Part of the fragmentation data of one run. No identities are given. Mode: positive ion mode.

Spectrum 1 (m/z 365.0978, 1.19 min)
m/z	intensidad
219.0380	999
305.0629	201
203.0528	193
202.0111	108
159.0053	103
185.0424	83
348.0694	67
120.0807	38
230.1284	30
231.1129	29
347.1717	26

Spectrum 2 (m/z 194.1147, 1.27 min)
m/z	intensidad
176.1183	999
194.1159	542
135.0441	256
107.0490	24

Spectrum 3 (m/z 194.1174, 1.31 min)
m/z	intensidad
176.1184	999
194.1160	566
135.0441	289
107.0494	21

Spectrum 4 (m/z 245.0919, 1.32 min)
m/z	intensidad
203.0815	999
175.0867	734
91.0543	655
245.0954	617
130.0653	424
157.0762	207
144.0809	203
158.0596	115
120.0810	89
147.0918	79
86.0967	73
170.0603	70
142.1224	37
142.1594	33
86.0600	28
81.0337	23
165.0897	23
228.0535	22

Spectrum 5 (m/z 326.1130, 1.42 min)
m/z	intensidad
152.0568	999
213.1235	116
175.0602	104
211.1442	62
303.0857	45
183.1493	43
130.1591	41
194.0790	39
248.0894	36
97.0284	30
115.0389	26
116.0708	25
268.0143	22
131.1628	22
86.0967	21
285.0757	20

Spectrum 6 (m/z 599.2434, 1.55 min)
m/z	intensidad
300.1412	999
322.0894	422
176.0318	264
305.0629	140
159.0055	47
154.0496	37
85.0285	20
169.0475	20

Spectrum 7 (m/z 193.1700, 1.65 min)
m/z	intensidad
193.1701	999
123.0917	296
137.1074	101
91.0391	20
119.0340	20

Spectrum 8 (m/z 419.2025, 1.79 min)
m/z	intensidad
276.1438	999
133.0495	964
258.1334	246
419.2010	228
128.0706	148
241.1548	109
98.0965	97
144.1020	80
401.1928	52
149.0233	43
87.0441	41
161.0446	41
115.0389	36
230.1386	32
116.0707	28
240.1234	28
83.0129	24

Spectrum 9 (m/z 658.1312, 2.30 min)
m/z	intensidad
522.1159	999
658.1319	294
347.0452	231
346.0360	186
505.0895	155
364.0466	150
319.0496	86
318.0410	59
276.0189	53
480.0959	47
504.1024	40
386.1007	39
482.0514	38
85.0761	37
322.0235	36
325.9511	34
336.0481	32
387.1083	31

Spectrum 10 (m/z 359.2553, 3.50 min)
m/z	intensidad
200.1645	999
177.0884	400
144.1020	220
207.0989	152
359.2547	94
86.0965	93
189.1680	53
98.0965	46
143.1179	45
188.1645	44
144.1195	28
88.0394	25
87.0997	20

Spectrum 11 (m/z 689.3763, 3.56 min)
m/z	intensidad
564.3649	999
653.3599	210
418.3066	135
546.3521	119
671.3715	106
484.3544	96
635.3468	60
518.3605	59
500.3453	55
502.3631	49
460.3524	42
86.0964	36
536.3715	35
442.3386	29

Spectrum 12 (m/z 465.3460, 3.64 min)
m/z	intensidad
465.3452	999
306.2534	810
352.2596	160
139.1231	32
86.0968	32
221.1654	29

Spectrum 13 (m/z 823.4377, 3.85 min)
m/z	intensidad
566.3804	999
673.3843	205
420.3219	198
655.3738	189
548.3688	105
486.3699	93
502.3636	91
698.4219	89
504.3800	55
637.3647	52
462.3678	48
520.3770	47
691.3970	42
444.3575	42
418.3428	31
538.3878	21
95.0855	21

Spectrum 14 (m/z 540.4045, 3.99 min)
m/z	intensidad
504.3796	999
540.4054	563
522.3914	249
486.3693	81
81.0702	40
131.0855	28
95.0856	27
200.1762	27
93.0699	26
107.0856	26
121.1009	26
91.0541	24
79.0545	24
105.0698	21
147.1171	20
133.1012	20

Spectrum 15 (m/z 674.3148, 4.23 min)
m/z	intensidad
442.2229	999
234.0401	182
414.2278	107

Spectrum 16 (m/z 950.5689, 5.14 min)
m/z	intensidad
313.2735	999
454.2936	241
436.2826	175
393.2415	83
282.2792	59
155.0105	46

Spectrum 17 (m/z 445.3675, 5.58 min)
m/z	intensidad
445.3737	999
95.0855	713
427.3578	608
109.1012	491
81.0701	461
121.1012	452
107.0855	426
343.3362	391
147.1169	357
135.1169	340
133.1013	340
85.1013	337
123.1169	319
105.0699	317
145.1013	310
159.1170	305
89.0598	293
149.1327	285

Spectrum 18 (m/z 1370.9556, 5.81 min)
m/z	intensidad
495.2659	999
663.4540	795
551.3284	553
607.3914	495
439.2034	449
383.1409	151
708.5130	80
327.0781	32

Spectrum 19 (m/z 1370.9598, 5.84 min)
m/z	intensidad
495.2657	999
663.4540	748
551.3284	507
607.3912	463
439.2034	457
383.1406	157
708.5120	79
327.0770	37

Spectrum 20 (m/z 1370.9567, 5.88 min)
m/z	intensidad
495.2659	999
663.4542	822
551.3286	524
607.3913	493
439.2034	456
383.1407	170
708.5118	84
327.0779	33

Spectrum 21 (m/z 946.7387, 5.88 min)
m/z	intensidad
495.2658	999
439.2034	539
607.3912	492
551.3286	485
663.4542	323
383.1410	262
327.0775	93
89.0599	29

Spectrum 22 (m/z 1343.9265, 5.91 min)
m/z	intensidad
495.2658	999
663.4541	658
664.4578	637
496.2691	546
607.3915	510
439.2036	494
551.3283	470
608.3950	370
552.3318	338
383.1410	204
440.2065	200
384.1445	66
327.0769	26

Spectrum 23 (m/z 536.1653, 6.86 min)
m/z	intensidad
299.0612	999
167.0555	270
344.9767	161
149.0449	148
415.0368	146
281.0504	109
91.0574	94
359.0288	87
239.0950	82
503.1074	60
283.0301	49
223.0640	44
225.0431	43
221.0845	25

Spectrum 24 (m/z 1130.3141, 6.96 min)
m/z	intensidad
91.0574	999
299.0618	815
239.0950	776
167.0555	694
355.0702	658
225.0428	595
359.0290	580
300.0623	409
285.0094	342
356.0720	287
360.0284	285
429.0889	263
221.0848	256
301.0595	222
149.0450	217
431.0874	207
357.0688	207
361.0273	188

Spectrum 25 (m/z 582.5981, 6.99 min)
m/z	intensidad
282.2787	999
281.2948	337
537.5357	287
299.3052	262
255.2319	84
283.2622	69
491.3719	45
310.3081	37
239.0907	25

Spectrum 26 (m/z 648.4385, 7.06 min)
m/z	intensidad
251.0467	999
165.0545	223
580.4619	182
249.1125	152
183.0650	136
123.0441	67
447.3472	47
111.1168	46

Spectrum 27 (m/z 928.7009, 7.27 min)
m/z	intensidad
304.1666	999
206.1904	479
163.1357	422
856.6428	344
376.2252	217
928.7014	124
553.4827	105
135.1043	90
162.1272	54
136.1119	47
208.2063	46
224.2011	37
306.1829	33
260.1039	33
180.1749	32
195.1252	32
137.0959	30
178.1593	30

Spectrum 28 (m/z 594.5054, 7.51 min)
m/z	intensidad
209.1173	999
237.1122	995
283.2631	481
293.1739	244
507.4044	154
191.1067	97
517.4616	89
269.2477	77
275.1641	76
311.3115	56
563.4604	54
109.1010	38
265.1786	36
181.0496	35
267.1221	33
219.1020	32
356.0721	31
153.0542	30

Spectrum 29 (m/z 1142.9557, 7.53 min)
m/z	intensidad
237.1122	999
209.1175	813
563.4669	331
293.1740	312
507.4079	147
181.0493	50
949.4855	29
153.0548	27
1059.4501	26
219.1026	25
326.3016	22

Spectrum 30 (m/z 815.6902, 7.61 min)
m/z	intensidad
815.6920	999
178.1591	417
557.4679	159
380.3171	129
116.0711	89
543.4511	33
366.3036	23
336.3262	22
635.0135	20
334.3119	20
81.0700	19
709.6412	18
141.9414	18
95.0863	17
108.0520	16
93.0707	16
242.1737	15
109.9038	15

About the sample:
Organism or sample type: Amycolatopsis
MS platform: Q-Exactive
Study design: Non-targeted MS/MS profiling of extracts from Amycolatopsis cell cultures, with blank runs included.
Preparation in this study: Cell culture extracts analysed by LC-MS/MS on a Q-Exactive instrument.
Material: cell culture extract
Method: Q-Exactive LC-MS/MS
Dataset: Amycolatopsis Extracts
Accession: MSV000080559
